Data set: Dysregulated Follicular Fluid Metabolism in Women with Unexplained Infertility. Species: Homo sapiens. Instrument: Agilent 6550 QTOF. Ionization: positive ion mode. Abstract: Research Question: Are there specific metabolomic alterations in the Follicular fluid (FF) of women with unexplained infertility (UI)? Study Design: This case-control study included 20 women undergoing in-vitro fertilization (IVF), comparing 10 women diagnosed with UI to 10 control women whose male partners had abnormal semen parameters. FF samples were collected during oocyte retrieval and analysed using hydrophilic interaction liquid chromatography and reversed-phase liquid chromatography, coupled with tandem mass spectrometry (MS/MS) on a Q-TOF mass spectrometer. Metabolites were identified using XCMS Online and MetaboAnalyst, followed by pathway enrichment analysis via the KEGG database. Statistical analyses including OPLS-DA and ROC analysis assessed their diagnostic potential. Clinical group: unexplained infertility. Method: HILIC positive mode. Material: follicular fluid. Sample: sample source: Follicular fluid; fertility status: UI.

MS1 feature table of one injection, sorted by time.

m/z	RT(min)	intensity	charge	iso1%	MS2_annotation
811.6637	1.48	5.1e5	1	61
184.0718	1.48	1.8e5	-	-
757.6157	1.48	7.6e4	-	-
809.6443	1.48	6.2e4	-	-
540.4219	1.48	2.0e4	1	35
568.4515	1.48	1.4e4	1	38
727.5647	1.48	1.4e4	1	44
750.5362	1.48	1.2e4	-	-
703.5708	1.52	1.5e6	1	39
813.6792	1.52	5.7e5	1	48	SM 42:2;O2, C47H93N2O6P [M+H]+
785.6463	1.52	3.8e5	-	-
701.5550	1.52	2.8e5	1	39	SM 34:2;O2, C39H77N2O6P [M+H]+
731.6008	1.52	1.6e5	1	39
729.5852	1.52	1.2e5	1	42	SM 36:2;O2, C41H81N2O6P [M+H]+
799.6620	1.52	7.0e4	1	48	SM 41:2;O2, C46H91N2O6P [M+H]+
293.2412	1.52	6.1e4	1	14
246.2041	1.52	3.5e4	1	15
773.6429	1.52	2.2e4	1	46
426.3537	1.52	2.1e4	1	29
566.4226	1.52	2.1e4	1	34
717.5838	1.52	1.9e4	-	-	SM 35:1;O2, C40H81N2O6P [M+H]+
663.4482	1.60	4.3e4	1	52
424.3387	1.60	1.6e4	1	25
369.3481	1.60	1.4e4	-	-
202.1790	1.64	5.5e5	1	12
741.5239	1.64	2.5e4	-	-
400.3384	1.64	1.7e4	1	25
102.0899	1.64	1.2e4	-	-
787.6580	1.75	2.6e5	1	41
675.5385	1.75	9.9e4	1	35
689.5535	1.75	4.6e4	1	38
673.5219	1.75	1.2e4	1	41
815.6901	1.79	1.2e5	1	31
801.6758	1.79	3.7e4	-	-
725.5500	1.79	3.6e4	1	43
835.6556	1.79	1.4e4	-	-
104.1060	1.90	5.2e5	1	5
370.2917	1.90	1.6e4	1	24
537.5300	1.90	1.3e4	1	35
368.2762	1.95	1.3e4	1	26
876.6760	2.06	1.7e4	1	57
848.6436	2.06	1.2e4	1	60	PC O-42:6, C50H90NO7P [M+H]+
818.6000	2.06	1.2e4	1	47
794.6000	2.12	1.5e5	1	45	PC O-38:5, C46H84NO7P [M+H]+
834.5946	2.12	1.4e5	1	46
766.5684	2.12	7.8e4	1	43	PC O-36:5, C44H80NO7P [M+H]+
792.5831	2.12	3.6e4	1	45
832.5768	2.12	3.3e4	1	45
822.6275	2.12	2.4e4	1	51
820.6121	2.12	2.4e4	1	47
878.6913	2.12	2.3e4	1	51
850.6588	2.12	1.6e4	1	58
852.6721	2.12	1.3e4	1	49
810.5960	2.17	8.8e5	1	50
812.6116	2.17	5.8e5	1	45
808.5795	2.17	4.6e5	1	42
806.5646	2.17	4.3e5	1	48
768.5842	2.17	1.7e5	1	40	PC O-36:4, C44H82NO7P [M+H]+
796.6130	2.17	1.1e5	1	40
836.6092	2.17	1.0e5	1	44
838.6233	2.17	4.8e4	1	39
824.6405	2.17	1.9e4	1	42
770.5974	2.21	7.1e4	-	-
800.6108	2.33	1.3e4	-	-
786.5959	2.37	2.7e6	1	44
744.5812	2.37	8.7e4	1	37
772.5869	2.37	7.9e4	1	43
756.5484	2.37	7.0e4	-	-
759.5688	2.43	2.5e6	1	76
746.5962	2.43	4.8e4	1	37
184.0717	2.47	2.1e5	1	5	C5H15NO4P+
732.5479	2.47	5.2e4	1	38
730.5321	2.47	2.4e4	1	48
718.5756	2.47	1.2e4	-	-
734.5646	2.54	1.7e5	1	36
706.5330	2.54	2.3e4	1	40
720.5819	2.54	2.2e4	1	39
871.6210	2.63	1.3e4	1	49
524.3681	2.69	1.7e6	1	26	LPC 18:0, C26H54NO7P [M+H]+
506.3560	2.69	2.0e4	1	27
114.0654	2.78	6.4e5	1	4
478.3256	2.87	8.5e4	1	22	C24H49NO6P+
520.3369	3.02	1.3e6	1	28	LPC 18:2, C26H50NO7P [M+H]+
510.3523	3.02	7.7e4	-	-
585.3696	3.02	1.9e4	1	32
776.5721	3.02	1.4e4	1	40
496.3378	3.07	7.2e6	1	27	LPC 16:0, C24H50NO7P [M+H]+
991.6660	3.15	1.2e5	1	48
494.3205	3.15	9.1e4	1	24
508.3715	3.15	3.3e4	-	-
482.3560	3.19	7.6e4	1	23
482.3206	3.19	5.1e4	1	24
426.3541	3.19	3.8e4	1	27
511.3548	3.19	2.0e4	1	21
468.3050	3.30	9.6e4	1	22	LPC 14:0, C22H46NO7P [M+H]+
542.3175	3.30	4.0e4	1	27
424.3388	3.30	3.8e4	1	26
518.3188	3.34	2.6e5	1	22	C24H50NNaO7P+
400.3387	3.34	4.4e4	1	24
398.3225	3.34	1.3e4	1	28
160.1314	3.42	1.4e4	-	-
370.2920	3.47	4.6e4	1	20
690.3951	3.47	2.5e4	1	36
137.0445	3.52	4.5e4	1	6
372.3071	3.52	1.5e4	1	25
368.2765	3.59	4.0e4	1	24
344.2765	3.68	3.1e4	1	21
874.7770	3.68	1.8e4	1	55
537.5303	3.68	1.7e4	1	37
211.1533	3.68	1.2e4	-	-
293.2412	3.75	4.6e4	1	15
342.2609	3.75	3.3e4	1	20
565.5615	3.75	1.4e4	1	41
663.4484	3.80	5.4e4	1	48
235.0586	3.80	2.5e4	1	12
126.1013	3.80	1.7e4	-	-
415.2079	3.84	2.8e4	1	40
548.2877	3.84	1.9e4	1	27
338.3386	3.84	1.3e4	1	23
609.2760	3.91	7.2e4	1	34	C33H41N2O9+
274.2715	3.91	1.3e4	1	20
531.4028	3.91	1.2e4	-	-
316.2456	3.95	7.5e4	1	17	C17H34NO4+
314.2304	4.00	8.8e4	1	21
835.6591	4.05	4.3e4	1	49	C47H93N2NaO6P+
837.6718	4.05	1.9e4	1	43
790.6747	4.05	1.5e4	1	24
833.6437	4.10	2.7e4	1	51
706.5855	4.16	7.9e4	1	19
807.6291	4.16	3.3e4	1	55
811.6642	4.21	1.7e6	1	49	SM 42:3;O2, C47H91N2O6P [M+H]+
809.6471	4.21	1.4e5	1	50
827.6929	4.21	5.6e4	1	47
288.2142	4.21	3.2e4	1	17
839.6893	4.21	1.2e4	1	50
813.6794	4.25	2.8e6	1	47	SM 42:2;O2, C47H93N2O6P [M+H]+
785.6490	4.25	9.9e5	1	49	SM 40:2;O2, C45H89N2O6P [M+H]+
799.6640	4.25	3.1e5	1	47	SM 41:2;O2, C46H91N2O6P [M+H]+
801.6785	4.25	2.6e5	1	40
783.6312	4.25	9.5e4	1	57	SM 40:3;O2, C45H87N2O6P [M+H]+
849.6182	4.25	8.0e4	1	48
797.6434	4.25	2.1e4	1	48
781.6134	4.25	1.8e4	-	-
771.6291	4.25	1.6e4	1	53
787.6638	4.32	8.2e5	1	46
759.6322	4.32	3.9e5	1	45	SM 38:1;O2, C43H87N2O6P [M+H]+
757.6167	4.32	1.8e5	1	65	SM 38:2;O2, C43H85N2O6P [M+H]+
851.6341	4.32	1.8e5	1	47	C47H93KN2O6P+
773.6470	4.32	9.0e4	1	41	SM 39:1;O2, C44H89N2O6P [M+H]+
823.6027	4.32	5.8e4	1	50
839.6316	4.32	1.8e4	1	48
837.6169	4.32	1.8e4	-	-
727.5653	4.32	1.7e4	1	52
310.1983	4.32	1.6e4	1	23
731.6015	4.35	3.7e5	1	41	SM 36:1;O2, C41H83N2O6P [M+H]+
729.5856	4.35	2.4e5	1	41	SM 36:2;O2, C41H81N2O6P [M+H]+
825.6172	4.35	6.3e4	1	43
797.5858	4.35	2.9e4	1	47
767.5391	4.35	2.4e4	-	-
745.6133	4.35	2.1e4	-	-
795.5736	4.35	1.4e4	1	67
703.5708	4.40	3.2e6	1	40
184.0722	4.40	5.8e5	1	5	C5H15NO4P+
701.5554	4.40	5.1e5	1	42	SM 34:2;O2, C39H77N2O6P [M+H]+
739.5092	4.40	6.7e4	1	55	C39H77KN2O6P+
769.5551	4.40	4.7e4	1	42
717.5844	4.40	4.3e4	1	41
725.5501	4.40	3.5e4	1	51
752.5522	4.40	2.3e4	1	40
750.5360	4.40	2.0e4	-	-
286.1994	4.40	1.9e4	1	17
124.9983	4.40	1.2e4	-	-
741.5265	4.44	4.4e5	1	42
675.5392	4.44	2.5e5	1	35	SM 32:1;O2, C37H75N2O6P [M+H]+
480.3412	4.44	1.5e5	1	23	C24H50NO6P [M+H]+
689.5541	4.44	1.1e5	1	37
768.5478	4.44	3.6e4	-	-
713.4931	4.44	3.3e4	1	40
673.5221	4.44	3.0e4	1	39
727.5142	4.44	1.6e4	-	-
724.5230	4.44	1.5e4	-	-
766.5275	4.44	1.3e4	-	-
744.5443	4.49	4.2e4	1	33
796.5193	4.49	2.4e4	1	47
647.5058	4.49	1.3e4	1	35
824.5492	4.49	1.2e4	-	-
188.0693	4.53	1.9e5	1	10
247.1424	4.53	1.1e5	1	14	C14H19N2O2+
550.3821	4.53	6.9e4	1	27
568.3354	4.53	6.8e4	1	30
118.0640	4.53	4.0e4	1	9
144.0794	4.53	3.8e4	1	14
570.3502	4.53	3.5e4	1	29
146.0585	4.53	2.3e4	1	10
552.3959	4.53	2.1e4	1	28
285.0976	4.53	2.0e4	1	16
308.1828	4.53	2.0e4	1	19
572.3652	4.53	1.9e4	1	30
578.4118	4.53	1.9e4	1	34
170.0585	4.53	1.5e4	-	-
